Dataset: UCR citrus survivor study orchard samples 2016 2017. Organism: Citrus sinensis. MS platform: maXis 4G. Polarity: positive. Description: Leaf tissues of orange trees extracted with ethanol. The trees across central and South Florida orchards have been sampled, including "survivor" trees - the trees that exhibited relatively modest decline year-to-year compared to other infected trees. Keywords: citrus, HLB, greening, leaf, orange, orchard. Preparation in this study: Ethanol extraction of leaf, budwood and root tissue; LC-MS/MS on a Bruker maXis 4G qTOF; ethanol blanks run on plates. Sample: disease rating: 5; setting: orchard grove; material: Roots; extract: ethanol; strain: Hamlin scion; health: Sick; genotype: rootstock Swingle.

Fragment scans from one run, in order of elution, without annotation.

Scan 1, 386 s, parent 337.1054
- large: 337.1068
- medium: 294.9207,313.9346
- small: 91.0540,291.9070,307.8789,308.9133,317.1664,334.9344,335.1186

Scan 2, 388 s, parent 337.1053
- large: 337.1031
- medium: 294.9309
- small: 134.9881,164.2110,230.9389,281.0848,289.0006,311.0107,311.2418,333.0009

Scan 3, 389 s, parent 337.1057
- large: 337.1048
- medium: 260.9211
- small: 111.0532,197.0455,231.0527,265.1298,295.9141,306.8993,312.8968,316.0338

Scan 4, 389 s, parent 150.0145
- large: 150.0135
- medium: 104.0097,126.0490,128.0181,132.0058,145.0268,146.9919
- small: 122.0161

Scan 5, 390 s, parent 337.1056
- large: 337.1069
- medium: 294.9153,308.8861,312.9306
- small: 140.9720,144.9931,290.8949,308.9220,311.8969,328.9007

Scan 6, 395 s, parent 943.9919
- large: 943.9941
- medium: 346.0090,431.0261,506.9251,783.0752,799.6946,807.7338,872.5776,900.0078,921.9968

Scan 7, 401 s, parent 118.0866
- large: 118.0883
- small: 97.0283

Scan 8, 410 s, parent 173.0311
- large: 150.0134
- medium: 77.0051,113.0703,132.0017,151.9815,158.0118,167.9944,170.0412,171.0192
- small: 89.9541

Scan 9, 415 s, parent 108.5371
- large: 86.0058,90.9499,96.0102,97.0449,105.0118
- medium: 95.0138,97.0020

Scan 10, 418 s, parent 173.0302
- large: 150.0148
- medium: 156.9787,173.0313
- small: 84.0338,151.0177

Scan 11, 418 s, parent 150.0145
- large: 150.0138
- medium: 122.9885,128.0193
- small: 105.0303,118.9881,131.0035,146.0339

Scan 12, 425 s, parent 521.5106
- large: 498.4928,507.5022
- medium: 165.0034,299.1012,310.9019,322.8850,499.0074,508.0017,508.4991,519.0153

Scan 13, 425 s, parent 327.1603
- large: 239.0681,271.0997,327.1631
- medium: 241.0515,285.1104,297.1157,313.1632
- small: 185.0565,185.9468,224.0420

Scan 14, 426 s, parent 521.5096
- large: 507.4964
- medium: 230.9417,311.8362,337.8820,395.4850,446.8890,488.7968,489.4948,508.0043,519.0007

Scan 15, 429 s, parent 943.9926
- large: 943.9922
- medium: 300.8899,378.7971,524.7971,540.7367,616.7311,705.3317,707.6978,728.7162,885.2084

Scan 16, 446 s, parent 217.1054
- large: 170.0436,217.1051
- medium: 95.0881,147.0369,157.0223,161.0400,193.0559,205.0557,210.9677,213.0126

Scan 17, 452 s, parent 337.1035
- large: 337.1061
- medium: 294.9238
- small: 249.9047,272.9186,293.9164,299.8919,301.2206,302.7329,310.9107,335.2437

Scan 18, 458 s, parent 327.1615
- large: 271.0971,285.1167,327.1620
- medium: 218.9977,238.9096,239.0721,253.0840,280.9261,290.8744,297.1101

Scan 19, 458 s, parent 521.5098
- large: 498.4944,507.4986,508.0052,510.0133
- medium: 204.7756,291.1979,460.2231,475.3162,481.2798,508.5095

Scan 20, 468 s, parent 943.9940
- large: 943.9849
- medium: 457.0978,696.6680,720.2100,752.2238,790.6636,799.6523
- small: 575.7474,602.6552,683.7361

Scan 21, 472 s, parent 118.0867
- large: 118.0869
- medium: 117.0530
- small: 117.5370,117.9586

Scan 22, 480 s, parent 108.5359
- large: 77.9986,87.0069
- medium: 98.0103

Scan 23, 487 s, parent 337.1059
- large: 337.1058
- medium: 297.8953,329.8857
- small: 158.9651,174.1262,292.1096,297.1458,310.9120,316.3122,327.9195

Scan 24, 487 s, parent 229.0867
- large: 229.0880
- medium: 214.0642
- small: 152.9505,175.0401,186.0632,197.0608,199.0561,201.0815,211.0739,213.0531

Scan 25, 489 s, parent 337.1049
- large: 337.1044
- medium: 246.0360,252.9508,303.0931,310.8682,329.4026
- small: 156.0108,190.1360,258.9181,296.9189

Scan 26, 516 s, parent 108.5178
- large: 77.9993,87.0055,97.0278,104.0378
- medium: 90.9052

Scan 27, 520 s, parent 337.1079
- large: 337.1081
- medium: 135.0829,212.9261,264.8647,266.9567,278.8998,302.8625,305.2241,308.9011,312.9106

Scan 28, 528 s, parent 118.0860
- large: 118.0858
- medium: 76.9316

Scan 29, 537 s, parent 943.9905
- large: 943.9933
- medium: 413.2184,614.6578,627.6783,708.6908,764.5491,832.7574
- small: 636.8235,694.6553,782.3068

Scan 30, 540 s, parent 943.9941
- large: 943.9875
- medium: 649.7235,740.7166,754.1797,818.6500,852.6278
- small: 461.2539,610.2323,653.2365,865.4056

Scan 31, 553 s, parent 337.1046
- large: 337.1086
- medium: 214.8727,227.9040,249.9084,254.1210,288.9217,289.8999,293.8779,300.8984,308.9028

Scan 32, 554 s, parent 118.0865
- large: 118.0873
- small: 85.0281

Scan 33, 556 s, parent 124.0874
- large: 124.0879
- medium: 84.9593

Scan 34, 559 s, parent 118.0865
- large: 118.0876
- small: 76.9309,96.9927,104.9383

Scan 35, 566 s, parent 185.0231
- large: 117.9790
- medium: 98.9765,116.9731,127.9732,141.0019,142.9790,161.9712,162.0512,178.9994,181.9523

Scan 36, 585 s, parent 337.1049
- large: 337.1042
- medium: 85.9376,196.1094,213.0639,267.0977,308.9106,309.9059
- small: 185.0632,295.0967,321.1080

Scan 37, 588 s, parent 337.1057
- large: 337.1062
- medium: 76.0402,220.9736,240.9580,303.3769,308.9066,314.8835,326.9258,335.2227
- small: 294.9380

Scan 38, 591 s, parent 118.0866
- large: 118.0855
- small: 75.0548

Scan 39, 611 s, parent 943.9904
- large: 943.9931
- medium: 819.8995
- small: 331.2163,405.0048,439.7443,441.8627,459.2782,633.3245,716.2412,899.1194

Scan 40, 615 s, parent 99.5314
- large: 88.0006,97.0105
- medium: 92.9475,97.0295

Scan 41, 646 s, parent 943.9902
- large: 943.9913
- medium: 184.8984,278.9055,327.0134,394.7429,458.0207,513.3427,615.7581,628.6956,774.7076

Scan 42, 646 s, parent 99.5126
- large: 88.0047,97.0118
- medium: 88.0217,98.0063

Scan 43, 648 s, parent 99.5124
- large: 78.9964,88.0055,88.0241,96.0132,97.0101

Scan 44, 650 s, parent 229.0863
- large: 175.0367,229.0888
- medium: 161.0788,165.9707,201.0926,206.9528,214.0619,215.0644
- small: 119.9748,194.0449

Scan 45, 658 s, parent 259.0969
- large: 259.0982
- medium: 243.0638
- small: 172.0543,177.0557,205.0524,217.0524,227.0721,229.0522,252.9128,253.9017

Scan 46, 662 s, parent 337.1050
- large: 337.1066
- medium: 85.1053,288.8591,303.1512,314.8309,315.8675,331.8768
- small: 203.8796,252.8499,262.8358

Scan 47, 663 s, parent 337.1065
- large: 337.1064
- medium: 114.0888,132.9839,144.0498,207.2106,272.8821,312.0058,313.8752,319.9492,335.2214

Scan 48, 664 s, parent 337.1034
- large: 337.1045
- medium: 196.9987,294.1565
- small: 83.0855,215.0101,232.8577,262.1446,313.8837,318.0779,319.8548

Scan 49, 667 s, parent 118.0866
- large: 118.0858
- small: 115.9616

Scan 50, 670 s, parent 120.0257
- large: 96.9378,114.9708,114.9885,120.0238

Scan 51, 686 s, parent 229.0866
- large: 229.0895
- medium: 117.9344,127.9719,131.0482,141.9573,163.9638,175.0383,187.1104,201.0884,213.0583

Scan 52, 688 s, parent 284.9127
- large: 261.8957,279.9067
- medium: 122.1136,220.8719,222.9312,230.8940,233.8977,243.8907,251.9299,259.1729

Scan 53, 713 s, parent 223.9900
- large: 200.9719
- medium: 156.9816,161.9692,182.9627,184.9859
- small: 82.9453,140.9974,143.9606,201.9734,202.9747

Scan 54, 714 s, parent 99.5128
- large: 97.0094
- medium: 87.0070,88.0042,89.0012

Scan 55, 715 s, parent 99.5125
- large: 88.0033,97.0101,98.0067
- medium: 78.9988,94.9466

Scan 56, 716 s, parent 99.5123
- large: 88.0042,97.0105
- medium: 89.0075,98.0068

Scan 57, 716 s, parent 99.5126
- large: 88.0031,97.0116,98.0073

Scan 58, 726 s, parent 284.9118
- large: 251.9150,261.8968,279.9058
- medium: 116.9719,117.9606,192.8703,228.8978,233.9002,242.1368,263.8923

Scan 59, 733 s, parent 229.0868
- large: 119.9727,133.9750,154.1834,155.0960,163.9654,169.0786,185.0574,205.9955,213.0617,214.0609

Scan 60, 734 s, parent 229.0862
- large: 229.0895
- medium: 142.9901,175.0409,187.0444,211.0765,213.0564
- small: 90.9776,142.0799,170.0762,188.9675

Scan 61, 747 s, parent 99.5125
- large: 97.0099
- medium: 88.0046
- small: 82.0636,93.0013,97.0390,97.1118,98.0080

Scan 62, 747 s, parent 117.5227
- large: 76.9338,85.0399,94.9441,102.9437,104.0161

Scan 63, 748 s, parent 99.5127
- large: 88.0039,97.0094,98.0084

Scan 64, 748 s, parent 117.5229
- large: 76.9029,94.9443
- medium: 98.9527

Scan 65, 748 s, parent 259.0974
- large: 229.0527,259.0992
- medium: 90.9780,189.0521,202.0308,227.0739,230.0533,243.0643
- small: 213.0591,244.0689

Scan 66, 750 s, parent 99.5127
- large: 88.0058,97.0093
- medium: 78.9985

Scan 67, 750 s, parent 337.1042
- large: 337.1034
- medium: 111.1158
- small: 122.0725,173.0721,218.8625,226.9456,254.8828,289.8499,291.8542,333.9008

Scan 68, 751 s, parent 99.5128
- large: 97.0087
- medium: 88.0049,98.0084
- small: 82.0399

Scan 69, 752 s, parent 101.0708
- large: 101.0709
- medium: 98.0088

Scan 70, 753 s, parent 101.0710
- large: 101.0711
- small: 98.0096

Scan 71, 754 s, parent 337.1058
- large: 337.1074
- medium: 308.1430,327.2359
- small: 97.1011,133.0885,238.1022,304.8461,319.1199,329.1925

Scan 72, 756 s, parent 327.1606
- large: 215.8914,261.8961,271.0926,279.9036,297.1151,327.1639
- medium: 158.9661,233.9021,251.9111,302.9184

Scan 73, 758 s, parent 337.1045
- large: 337.1027
- medium: 117.9587,217.1050,311.7062,316.9025,330.8817,335.1372
- small: 221.8768,290.8606,312.9857

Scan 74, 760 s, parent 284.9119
- large: 233.9000,261.8920,279.9048
- medium: 116.9745,133.9707,192.8723,210.8800,220.8668,238.8836,251.9142

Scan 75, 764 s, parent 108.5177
- large: 98.5113,99.5131,108.5182

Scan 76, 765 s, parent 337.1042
- large: 337.1090
- small: 122.9848,162.9072,181.0113,192.9629,238.9103,294.1213,327.8744,329.8795,335.2390

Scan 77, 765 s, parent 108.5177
- large: 86.5016,88.0675

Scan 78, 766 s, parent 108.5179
- large: 79.0001,86.5063,95.5111,98.0059,99.3196,105.0173,108.5158

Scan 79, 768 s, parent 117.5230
- large: 81.0697,94.9439,104.9425,112.9539

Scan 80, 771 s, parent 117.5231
- large: 76.9316,94.9403,100.9574

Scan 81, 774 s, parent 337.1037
- large: 337.1049
- medium: 115.9702,153.0565,179.1278,219.0682,230.9255,233.8799,315.2375,335.2227
- small: 123.0418

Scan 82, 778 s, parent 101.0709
- large: 101.0714
- small: 98.0072

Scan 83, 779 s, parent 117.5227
- large: 75.9510,76.9341,80.9364,110.9608

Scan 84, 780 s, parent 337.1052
- large: 337.1020
- medium: 93.0730,141.0723,149.1363,169.1009,198.2201,206.7768,315.0779,321.3212,335.2334

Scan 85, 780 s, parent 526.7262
- large: 190.9000
- medium: 187.1002,192.9057,208.9132,209.9132,267.1037,284.8026,327.8238,366.2393,500.9917

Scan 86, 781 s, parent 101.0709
- large: 101.0712
- small: 89.5067

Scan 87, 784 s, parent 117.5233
- large: 76.9312,97.9340,102.9594

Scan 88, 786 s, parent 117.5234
- large: 93.9621

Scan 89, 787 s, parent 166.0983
- large: 166.0990
- medium: 83.0623,124.0856,149.0654
- small: 81.0425,99.0843,107.0554,125.0796,126.0655,126.0906

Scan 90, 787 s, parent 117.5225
- large: 77.9329,94.9429,114.0174

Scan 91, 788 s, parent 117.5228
- large: 75.9459,76.9315,77.9334

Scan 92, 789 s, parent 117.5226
- large: 75.0564,98.9488

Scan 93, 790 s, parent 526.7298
- large: 190.9023,208.9173
- medium: 189.0005
- small: 129.0549,170.0277,191.8820,333.9169,478.1145,481.7109,523.5928

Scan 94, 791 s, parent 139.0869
- large: 94.0302,116.9716,123.0714,126.9682
- medium: 80.9476,97.0735,98.0495,110.0587,115.9635,134.9813

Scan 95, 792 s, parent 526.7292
- large: 190.9018
- medium: 90.9807,107.9711,190.0448,191.8999,210.9109,248.8610,291.8239,292.8242,342.7751

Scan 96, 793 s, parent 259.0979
- large: 259.0992
- medium: 90.9773,202.0263,217.0528,229.0483
- small: 170.0716,190.1377,202.0880,218.1361,227.0791

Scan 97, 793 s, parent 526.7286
- large: 190.9035
- medium: 208.9145,226.9542
- small: 187.9016,202.9006,209.9184,242.8442,353.7985,459.0088,478.7326

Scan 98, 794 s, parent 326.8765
- large: 158.9625,210.8844,233.9037,251.9145,261.8964,262.8952,279.9066
- medium: 90.9748,239.0685,284.9177

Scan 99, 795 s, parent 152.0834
- large: 152.0816
- small: 83.0602,112.0676,123.0675,123.0911,124.0871,125.0864,133.0749

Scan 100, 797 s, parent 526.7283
- large: 190.9011
- medium: 80.9473,191.9176,208.9119
- small: 187.0621,192.9035,209.9146,396.9171,398.9175,468.7888

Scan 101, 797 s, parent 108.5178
- large: 80.9387,106.0125

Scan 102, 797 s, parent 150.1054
- large: 150.1072
- medium: 80.9438
- small: 121.9582,122.0498,123.0912,124.0938

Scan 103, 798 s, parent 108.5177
- large: 82.0393,93.0431

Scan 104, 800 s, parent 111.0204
- large: 88.0046,97.0095,106.0142
- medium: 107.0128,109.0191
- small: 79.9920,89.0035,98.0057,100.0121,101.0131

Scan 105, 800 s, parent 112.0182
- large: 97.0098,98.0076,106.0143
- medium: 79.9962,88.0048,89.0005,100.0107,107.0155,109.0186,110.0161

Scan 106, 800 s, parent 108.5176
- large: 97.0103

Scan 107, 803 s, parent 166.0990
- large: 124.0875,166.0992
- medium: 107.0609,125.0820,148.0926
- small: 120.9761,125.0314,149.0936,150.0782

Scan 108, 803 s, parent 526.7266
- large: 190.9033
- medium: 90.9726,188.9069,208.9138,217.0753,320.8647,427.9266,523.6062
- small: 270.3173,358.1047

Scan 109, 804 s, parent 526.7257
- large: 190.9022
- medium: 90.9786,188.9077,191.9030,196.8791,198.9114,208.9114,233.9175,359.8142,459.7813

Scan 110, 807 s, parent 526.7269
- large: 190.9030
- medium: 144.0757,170.0396,191.8822,191.9057,201.1557,208.9121,209.9166
- small: 167.0817,279.9063

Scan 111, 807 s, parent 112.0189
- large: 97.0101,98.0082,106.0158
- medium: 88.0050,89.0036,100.0134,107.0124,109.0195,110.0196
- small: 101.0150

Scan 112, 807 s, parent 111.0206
- large: 88.0050,97.0103,106.0151,109.0192
- medium: 78.9986,100.0079,107.0130,111.0190
- small: 89.0013,102.9578

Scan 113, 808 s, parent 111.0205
- large: 88.0041,97.0093,106.0155,107.0141
- medium: 78.9991,98.0067,109.0142
- small: 83.0583,90.0034,104.0567

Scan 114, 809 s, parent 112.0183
- large: 88.0050,97.0097,98.0054,106.0156,107.0136
- medium: 99.0060,109.0169,110.0182,112.0183
- small: 100.0132

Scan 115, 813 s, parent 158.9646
- large: 90.9766
- medium: 158.9627

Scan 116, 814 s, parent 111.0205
- large: 88.0035,97.0103,106.0139
- medium: 79.0005,100.0139,107.0166,109.0173,111.0194
- small: 76.9331,98.0060

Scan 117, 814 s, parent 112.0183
- large: 88.0052,89.0015,97.0088,98.0074,106.0153,107.0140
- medium: 100.0129,110.0159
- small: 97.0480,98.9873

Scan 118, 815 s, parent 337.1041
- large: 337.1070
- medium: 181.0914
- small: 158.9631,172.0079,208.9625,229.0886,251.2048,284.1314,298.1446,311.8860
